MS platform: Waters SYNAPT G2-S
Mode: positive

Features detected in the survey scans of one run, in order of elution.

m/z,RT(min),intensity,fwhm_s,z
488.503,23.24,4.2e2,11,-
613.183,23.24,3.1e2,12,-
489.312,23.24,3.0e2,12,-
171.147,23.24,2.9e2,41,-
310.198,23.24,1.9e2,12,-
225.007,23.26,6.6e2,16,-
139.913,23.26,4.8e2,12,-
242.983,23.26,2.8e2,36,-
837.219,23.26,2.5e2,10,-
420.963,23.26,2.2e2,50,-
329.030,23.28,2.3e2,4,-
375.210,23.28,1.9e2,5,-
241.986,23.29,3.3e2,34,-
322.986,23.29,3.2e2,21,-
803.244,23.29,2.5e2,24,1
529.509,23.31,3.1e2,18,-
226.007,23.31,2.0e2,21,-
538.155,23.33,4.6e2,18,-
230.137,23.33,2.1e2,18,-
802.235,23.35,6.4e2,17,-
706.115,23.35,4.5e2,8,-
725.220,23.35,3.2e2,21,1
786.228,23.35,3.1e2,12,-
361.065,23.35,2.6e2,17,-
242.281,23.35,2.3e2,20,-
170.128,23.35,2.2e2,20,-
269.300,23.36,6.4e2,51,-
633.102,23.36,2.2e2,18,-
782.138,23.38,5.8e2,10,1
165.111,23.38,2.2e2,11,-
335.337,23.41,4.0e2,31,-
614.180,23.41,3.0e2,15,-
144.101,23.41,2.6e2,14,-
207.031,23.41,2.5e2,15,-
294.926,23.41,2.2e2,11,-
500.476,23.43,4.5e2,13,-
321.130,23.43,2.1e2,18,-
139.122,23.43,2.1e2,12,-
727.217,23.43,2.1e2,36,-
345.151,23.43,2.0e2,29,-
460.472,23.44,5.5e2,5,-
516.530,23.44,4.0e2,8,-
783.144,23.44,3.2e2,5,-
787.223,23.44,2.7e2,26,1
375.209,23.44,2.3e2,15,-
547.353,23.44,2.1e2,13,-
363.368,23.46,3.4e2,26,-
400.980,23.46,2.0e2,23,-
143.017,23.46,1.9e2,7,-
277.101,23.48,2.8e2,28,-
258.274,23.49,3.0e2,25,-
786.232,23.51,2.0e2,7,-
278.949,23.53,4.0e2,19,-
763.217,23.53,2.8e2,12,-
312.361,23.53,2.7e2,11,-
409.178,23.53,2.3e2,47,-
226.008,23.53,2.1e2,22,-
111.090,23.56,3.8e2,26,-
360.383,23.56,2.0e2,21,-
241.983,23.58,2.6e2,9,-
430.433,23.58,2.3e2,16,-
632.105,23.58,2.2e2,18,-
310.198,23.60,2.9e2,13,-
305.155,23.60,2.2e2,10,-
725.217,23.61,4.0e2,12,-
783.132,23.63,3.5e2,16,-
836.213,23.63,2.9e2,8,-
278.951,23.63,2.9e2,14,-
182.078,23.63,2.3e2,8,-
423.193,23.65,6.3e2,33,-
782.146,23.65,5.2e2,13,-
763.213,23.65,3.8e2,14,-
529.513,23.65,2.1e2,15,-
689.201,23.65,2.0e2,9,-
375.089,23.68,2.2e2,9,-
230.149,23.68,2.1e2,9,-
613.168,23.69,4.5e2,7,-
403.407,23.69,2.9e2,19,-
332.303,23.69,2.5e2,10,-
242.281,23.69,2.3e2,20,-
570.592,23.71,4.6e2,11,-
474.462,23.71,4.2e2,47,-
503.104,23.71,4.1e2,16,-
202.965,23.71,1.9e2,11,-
538.157,23.73,5.9e2,24,-
225.009,23.73,4.1e2,15,-
786.222,23.73,3.8e2,44,-
785.215,23.73,3.1e2,19,-
531.524,23.73,2.5e2,5,-
637.298,23.73,2.3e2,18,-
226.105,23.73,2.1e2,14,-
394.437,23.75,2.4e2,12,-
180.977,23.75,2.3e2,14,-
207.031,23.75,2.2e2,7,-
275.102,23.75,2.2e2,11,-
240.230,23.76,2.8e2,23,-
357.064,23.76,2.5e2,16,-
472.443,23.78,3.5e2,18,-
332.351,23.78,3.3e2,42,-
266.998,23.78,3.1e2,9,-
633.102,23.78,2.4e2,28,-
354.281,23.78,1.9e2,18,-
780.150,23.80,5.1e2,13,-
338.963,23.80,3.5e2,13,-
474.457,23.80,2.8e2,30,-
539.154,23.81,2.9e2,30,-
169.964,23.81,2.1e2,28,-
516.534,23.83,6.6e2,29,-
333.037,23.83,3.1e2,4,-
312.358,23.83,2.3e2,13,-
346.343,23.85,3.0e2,26,-
209.166,23.85,2.8e2,15,-
837.216,23.85,2.6e2,11,-
402.093,23.87,2.0e2,27,-
333.045,23.87,1.9e2,18,-
707.126,23.88,6.2e2,19,-
570.589,23.88,5.8e2,26,-
278.949,23.88,3.8e2,17,-
763.203,23.88,3.4e2,10,-
282.048,23.88,2.7e2,13,-
422.462,23.90,4.6e2,8,-
503.099,23.90,3.7e2,27,-
787.227,23.92,2.2e2,21,-
363.370,23.95,3.2e2,21,-
376.352,23.95,3.0e2,21,-
489.312,23.95,2.1e2,9,-
345.149,23.96,2.3e2,10,-
802.239,23.98,5.4e2,8,-
836.240,23.98,3.6e2,11,-
615.392,23.98,2.0e2,46,1
124.085,24.00,5.4e2,38,-
262.977,24.00,3.9e2,19,-
614.169,24.00,3.1e2,27,-
500.474,24.00,2.7e2,17,-
335.339,24.00,2.5e2,13,-
324.984,24.00,2.2e2,9,-
261.127,24.00,2.2e2,20,-
322.982,24.01,2.3e2,10,-
143.038,24.03,3.8e2,37,-
356.067,24.03,2.7e2,26,-
269.018,24.03,2.1e2,19,-
363.366,24.05,3.8e2,28,-
143.041,24.05,2.3e2,5,-
360.382,24.05,2.2e2,9,-
659.472,24.05,2.0e2,10,-
578.653,24.05,2.0e2,8,-
502.484,24.05,2.0e2,8,-
415.030,24.07,6.3e2,37,-
247.027,24.07,3.4e2,6,-
365.152,24.07,2.4e2,25,-
474.457,24.08,3.6e2,7,-
333.060,24.08,2.6e2,28,-
530.527,24.08,2.6e2,7,-
226.104,24.08,2.5e2,15,-
726.222,24.10,3.5e2,8,-
242.280,24.10,2.9e2,20,-
321.126,24.10,2.8e2,20,-
375.093,24.10,2.5e2,33,-
230.136,24.10,2.2e2,36,-
400.982,24.10,1.9e2,8,-
803.234,24.12,3.1e2,62,1
226.008,24.12,3.1e2,22,-
261.127,24.12,2.0e2,27,-
123.039,24.12,2.0e2,18,-
247.032,24.12,1.9e2,11,-
725.223,24.13,3.2e2,16,-
278.948,24.13,2.3e2,6,-
155.973,24.13,1.9e2,14,-
401.215,24.15,3.5e2,6,-
409.176,24.15,2.0e2,14,-
763.197,24.17,2.7e2,7,-
376.928,24.17,2.3e2,22,-
332.301,24.17,1.9e2,15,-
342.012,24.17,1.9e2,9,-
522.589,24.19,4.0e2,7,1
783.132,24.21,2.3e2,7,-
785.228,24.21,2.1e2,14,-
327.378,24.23,2.8e2,10,-
786.222,24.23,2.7e2,12,-
278.951,24.23,2.6e2,8,-
416.034,24.23,2.4e2,12,-
430.434,24.23,2.3e2,35,-
783.143,24.25,4.2e2,25,-
422.466,24.27,4.2e2,17,-
708.123,24.28,3.9e2,12,-
357.062,24.28,2.4e2,10,-
500.480,24.28,2.1e2,14,-
618.346,24.30,1.9e2,8,-
258.277,24.32,4.6e2,17,-
269.297,24.32,3.3e2,6,-
247.001,24.32,2.4e2,8,-
409.181,24.32,2.1e2,22,-
191.053,24.32,2.1e2,20,-
785.218,24.33,3.8e2,18,-
221.082,24.33,2.4e2,19,-
837.233,24.33,2.2e2,9,-
247.028,24.33,2.1e2,11,-
614.165,24.35,3.1e2,9,-
278.948,24.35,3.1e2,8,-
269.019,24.35,2.3e2,8,-
